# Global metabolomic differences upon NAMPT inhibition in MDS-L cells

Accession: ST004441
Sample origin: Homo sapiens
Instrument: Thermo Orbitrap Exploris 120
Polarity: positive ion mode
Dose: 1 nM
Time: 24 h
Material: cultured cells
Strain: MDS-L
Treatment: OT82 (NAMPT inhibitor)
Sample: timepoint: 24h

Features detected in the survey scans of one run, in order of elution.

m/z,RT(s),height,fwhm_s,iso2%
168.983,55,5.6e4,9,-
231.904,55,5.6e4,11,-
144.938,55,5.5e4,3,-
145.990,55,4.7e4,8,-
133.930,55,4.3e4,10,-
246.954,55,4.2e4,3,-
178.949,55,4.2e4,9,-
191.935,55,3.8e4,4,-
173.957,55,3.5e4,10,-
265.931,55,3.5e4,2,-
199.980,55,3.5e4,2,-
98.016,55,3.2e4,9,-
155.993,55,2.9e4,1,-
311.453,55,2.9e4,2,-
215.957,55,2.8e4,3,-
198.087,55,2.8e4,4,-
211.941,56,2.8e5,5,-
107.020,56,6.9e4,7,-
112.520,56,6.1e4,4,-
162.949,56,5.0e4,3,-
117.982,56,4.5e4,3,-
171.959,56,4.2e4,9,-
239.936,56,3.8e4,4,-
142.959,56,3.2e4,11,-
176.964,56,3.1e4,2,-
144.982,56,1.3e5,12,-
105.520,56,1.3e5,8,-
90.005,56,6.6e4,1,-
176.952,56,5.9e4,12,-
157.974,56,4.8e4,5,-
142.991,56,4.2e4,12,-
119.029,56,3.9e4,10,-
107.518,56,3.2e4,11,-
86.006,56,3.2e4,14,-
188.000,56,3.1e4,3,-
213.983,56,2.8e4,3,-
69.994,56,2.8e4,8,-
183.988,56,7.5e4,9,-
345.894,56,6.4e4,25,-
151.937,56,6.3e4,5,-
190.071,56,5.2e4,6,-
360.829,56,2.8e4,5,-
161.096,56,2.7e4,53,-
175.942,56,2.5e5,17,-
126.972,56,2.2e5,11,-
257.902,56,1.5e5,5,-
162.967,56,7.8e4,14,-
177.958,56,5.6e4,18,-
319.955,56,5.4e4,5,-
260.391,56,5.1e4,8,-
120.027,56,3.8e4,4,-
112.518,56,3.3e4,5,-
100.014,57,2.1e5,6,-
485.812,57,1.7e5,3,-
137.988,57,1.5e5,10,-
170.982,57,1.4e5,10,-
140.996,57,1.1e5,12,-
214.004,57,9.3e4,12,-
100.513,57,7.2e4,46,-
186.009,57,6.2e4,8,-
468.802,57,3.8e4,4,-
481.817,57,3.4e4,10,-
117.530,57,3.0e4,10,-
484.828,57,3.0e4,16,-
87.506,57,2.8e4,2,-
190.988,57,2.5e5,9,-
173.977,57,5.5e4,11,-
162.993,57,5.4e4,9,-
355.855,57,4.0e4,9,-
176.954,57,3.7e4,15,-
155.993,57,3.5e4,3,-
465.806,57,3.1e4,4,-
79.498,57,2.9e4,28,-
466.818,57,2.8e4,8,-
185.983,57,1.8e5,52,-
142.966,57,1.3e5,11,-
526.954,57,4.4e4,14,-
117.982,57,4.9e4,4,-
143.070,58,2.8e4,13,-
144.957,58,8.3e4,50,-
142.962,58,4.2e4,11,-
261.995,58,3.3e4,6,-
322.077,58,1.3e5,8,-
101.012,58,8.8e4,2,-
151.075,58,2.9e4,22,-
344.059,59,5.2e4,8,-
101.010,59,5.9e4,5,-
101.060,59,5.2e4,16,-
87.100,59,5.1e4,8,-
88.503,59,4.2e4,14,-
196.008,59,2.8e4,7,-
238.928,59,1.1e5,29,-
100.033,59,2.8e4,4,-
120.029,59,2.7e4,2,-
133.099,59,3.0e4,9,-
305.098,60,1.2e5,8,-
98.060,60,3.3e4,60,-
174.944,60,3.6e4,4,-
221.154,60,2.9e4,27,-
168.013,60,9.9e4,9,-
